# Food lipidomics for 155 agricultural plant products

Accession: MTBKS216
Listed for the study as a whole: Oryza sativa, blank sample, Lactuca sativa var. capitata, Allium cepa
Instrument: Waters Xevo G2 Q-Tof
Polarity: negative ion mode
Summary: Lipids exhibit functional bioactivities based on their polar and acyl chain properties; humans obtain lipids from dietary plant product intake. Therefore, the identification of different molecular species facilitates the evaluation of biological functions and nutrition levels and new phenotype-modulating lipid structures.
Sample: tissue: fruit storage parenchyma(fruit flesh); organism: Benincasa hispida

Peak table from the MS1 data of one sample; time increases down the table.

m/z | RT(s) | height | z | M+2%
199.811 | 3 | 2.8e2 | - | -
182.923 | 3 | 2.3e2 | - | -
279.860 | 4 | 3.3e2 | - | -
341.049 | 4 | 2.6e2 | - | -
106.042 | 4 | 2.1e2 | - | -
164.837 | 4 | 2.0e2 | - | -
320.719 | 4 | 1.8e2 | - | -
180.838 | 5 | 3.5e2 | - | -
178.977 | 5 | 3.3e2 | - | -
180.922 | 5 | 2.9e2 | - | -
341.051 | 5 | 2.7e2 | - | -
170.881 | 5 | 2.3e2 | - | -
205.841 | 6 | 1.6e2 | - | -
223.839 | 6 | 2.2e2 | - | -
182.922 | 6 | 2.1e2 | - | -
136.052 | 6 | 1.7e2 | - | -
199.805 | 6 | 5.4e2 | - | -
341.044 | 7 | 2.6e2 | - | -
137.013 | 7 | 2.4e2 | - | -
178.981 | 7 | 3.3e2 | - | -
182.838 | 8 | 2.1e2 | - | -
299.005 | 8 | 1.8e2 | - | -
141.867 | 8 | 3.7e2 | - | -
322.716 | 8 | 3.3e2 | - | -
261.893 | 8 | 2.8e2 | - | -
143.868 | 8 | 2.9e2 | - | -
320.715 | 8 | 2.7e2 | - | -
178.976 | 8 | 3.0e2 | - | -
134.866 | 8 | 2.8e2 | - | -
136.055 | 9 | 1.6e2 | - | -
170.889 | 9 | 1.6e2 | - | -
212.880 | 9 | 2.2e2 | - | -
189.856 | 9 | 4.4e2 | - | -
148.054 | 9 | 1.9e2 | - | -
162.837 | 9 | 4.4e2 | - | -
141.870 | 10 | 3.1e2 | - | -
257.824 | 10 | 3.4e2 | - | -
134.863 | 10 | 3.3e2 | - | -
263.892 | 10 | 1.8e2 | - | -
137.010 | 10 | 2.1e2 | - | -
